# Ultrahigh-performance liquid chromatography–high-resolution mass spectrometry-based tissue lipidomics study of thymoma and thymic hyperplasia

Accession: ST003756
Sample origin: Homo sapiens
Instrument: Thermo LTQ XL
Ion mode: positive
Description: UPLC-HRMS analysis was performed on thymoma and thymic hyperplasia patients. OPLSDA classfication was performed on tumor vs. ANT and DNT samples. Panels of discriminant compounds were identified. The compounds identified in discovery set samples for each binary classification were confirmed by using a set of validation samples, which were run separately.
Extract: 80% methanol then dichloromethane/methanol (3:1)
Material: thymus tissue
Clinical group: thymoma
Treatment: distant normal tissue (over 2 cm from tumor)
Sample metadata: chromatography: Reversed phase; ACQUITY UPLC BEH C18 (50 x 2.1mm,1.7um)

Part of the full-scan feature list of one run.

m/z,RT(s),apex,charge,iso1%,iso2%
881.754,1036,4.9e4,1,61,-
904.879,1036,2.5e4,1,45,-
196.845,1036,2.3e4,-,-,-
877.726,1036,1.9e4,1,31,-
219.203,1036,1.7e4,2,29,-
198.720,1036,1.2e4,-,-,-
225.707,1036,1.1e4,-,-,-
794.876,1036,9.3e3,-,-,-
219.454,1036,9.3e3,-,-,-
904.930,1036,8.0e3,-,-,-
226.210,1036,6.9e3,-,-,-
603.501,1036,5.8e3,-,-,-
212.699,1036,5.1e3,-,-,-
603.445,1036,4.4e3,-,-,-
907.768,1037,3.4e4,1,59,21
100.761,1037,2.3e4,-,-,-
198.726,1037,9.3e3,-,-,-
225.958,1037,6.9e3,-,-,-
312.016,1037,4.8e3,-,-,-
1142.293,1037,4.5e3,-,-,-
151.096,1037,4.2e3,-,-,-
196.923,1037,4.2e3,-,-,-
933.855,1038,4.6e4,-,-,-
855.740,1038,1.8e4,1,45,-
904.797,1038,1.7e4,1,74,-
876.745,1038,1.6e4,-,-,-
881.823,1038,1.5e4,-,-,-
897.728,1038,1.5e4,1,66,36
923.742,1038,1.3e4,-,-,-
876.716,1038,1.3e4,-,-,-
904.900,1038,1.0e4,-,-,-
906.862,1038,9.2e3,-,-,-
928.859,1038,9.2e3,-,-,-
429.102,1038,8.0e3,-,-,-
196.838,1038,5.6e3,-,-,-
871.713,1038,5.6e3,-,-,-
198.731,1038,5.3e3,-,-,-
190.714,1038,3.2e3,-,-,-
858.790,1039,1.6e4,1,42,-
758.735,1039,9.7e3,1,57,-
832.774,1039,9.4e3,-,-,-
965.470,1039,6.6e3,-,-,-
920.825,1039,5.3e3,-,-,-
241.370,1039,4.8e3,-,-,-
196.763,1039,4.8e3,-,-,-
603.464,1039,4.1e3,-,-,-
887.822,1039,3.2e3,-,-,-
884.805,1039,5.1e3,-,-,-
265.008,1039,3.6e3,-,-,-
784.752,1040,3.6e4,1,61,14
502.290,1040,1.2e4,1,29,-
724.525,1040,5.1e3,-,-,-
980.861,1040,5.0e3,-,-,-
198.712,1040,3.4e3,-,-,-
933.785,1040,3.3e3,-,-,-
870.752,1040,2.7e3,-,-,-
886.819,1041,4.1e3,-,-,-
830.728,1041,3.7e3,-,-,-
284.330,1041,3.1e3,-,-,-
188.127,1041,2.4e3,-,-,-
982.877,1042,1.0e4,1,75,-
794.865,1042,3.6e3,-,-,-
944.860,1043,2.1e4,1,60,19
478.291,1043,1.1e4,-,-,-
860.804,1043,8.2e3,1,58,-
121.120,1043,7.1e3,-,-,-
844.739,1043,3.6e3,-,-,-
131.117,1043,3.3e3,-,-,-
384.934,1043,2.9e3,-,-,-
916.829,1044,3.6e4,1,57,-
700.525,1044,5.2e3,1,35,-
808.773,1044,4.6e3,-,-,-
869.751,1044,3.6e3,-,-,-
769.708,1044,2.6e3,-,-,-
870.757,1045,3.6e3,1,54,-
167.154,1046,2.4e4,-,-,-
834.789,1046,7.3e3,1,70,-
853.766,1046,3.8e3,-,-,-
895.769,1046,2.9e3,-,-,-
778.763,1046,2.7e3,-,-,-
772.751,1046,2.5e3,1,76,-
857.754,1047,1.7e4,1,49,22
909.863,1047,4.9e3,1,46,-
873.727,1047,4.6e3,-,-,-
943.847,1047,2.7e3,-,-,-
239.149,1047,2.4e3,-,-,-
115.086,1050,2.4e3,-,-,-
984.892,1051,1.1e4,1,66,-
103.541,1051,1.0e4,-,-,-
106.543,1051,5.4e3,-,-,-
909.785,1052,2.2e4,1,56,18
196.846,1052,9.1e3,-,-,-
103.876,1052,7.2e3,-,-,-
935.801,1052,3.9e3,1,80,-
933.915,1052,3.5e3,-,-,-
100.762,1053,5.9e4,-,-,-
103.764,1053,4.1e4,-,-,-
226.211,1053,3.2e3,-,-,-
925.758,1054,9.0e3,1,51,-
198.721,1054,6.0e3,-,-,-
988.922,1054,3.0e3,1,73,-
822.787,1054,2.7e3,-,-,-
904.807,1055,1.2e4,-,-,-
883.769,1055,1.1e4,1,65,28
909.853,1055,1.0e4,-,-,-
899.742,1055,4.1e3,1,59,-
198.726,1055,3.1e3,-,-,-
876.778,1055,2.9e3,-,-,-
850.821,1055,2.4e3,-,-,-
881.858,1056,5.7e3,-,-,-
752.556,1056,4.3e3,-,-,-
760.751,1057,1.4e4,1,44,-
502.290,1057,9.6e3,1,18,-
196.844,1057,8.6e3,-,-,-
812.782,1057,7.2e3,1,57,-
794.868,1057,3.6e3,-,-,-
117.101,1057,2.6e3,-,-,-
198.719,1058,6.0e3,-,-,-
480.306,1058,3.6e3,-,-,-
728.555,1059,3.7e3,-,-,-
702.539,1059,2.9e3,-,-,-
892.830,1060,3.0e4,-,-,-
894.846,1060,2.1e4,-,-,-
946.876,1060,1.5e4,1,67,-
888.834,1060,6.1e3,1,49,-
890.850,1060,5.2e3,1,80,-
916.865,1060,4.0e3,1,49,-
1010.889,1060,2.8e3,-,-,-
920.860,1061,2.8e4,1,61,-
836.803,1061,7.2e3,1,49,-
864.834,1061,4.7e3,-,-,-
478.290,1061,4.3e3,-,-,-
101.098,1062,1.9e4,-,-,-
885.784,1062,1.1e4,1,66,-
862.819,1062,7.0e3,1,57,-
880.861,1062,5.4e3,-,-,-
881.802,1062,2.5e3,-,-,-
100.986,1063,3.3e4,-,-,-
880.876,1063,3.8e3,-,-,-
908.908,1063,3.5e3,-,-,-
158.081,1063,2.9e3,-,-,-
806.793,1064,4.7e3,1,54,-
902.769,1064,3.0e3,-,-,-
1012.923,1066,3.1e3,1,71,-
960.893,1067,6.4e4,1,57,17
100.762,1068,2.3e4,-,-,-
103.877,1068,1.9e4,-,-,-
986.907,1068,1.3e4,1,64,-
100.874,1068,1.2e4,-,-,-
103.988,1068,1.0e4,-,-,-
937.886,1068,9.2e3,-,-,-
911.800,1069,7.1e3,1,42,-
112.075,1071,4.2e3,-,-,-
814.796,1072,7.5e3,-,-,-
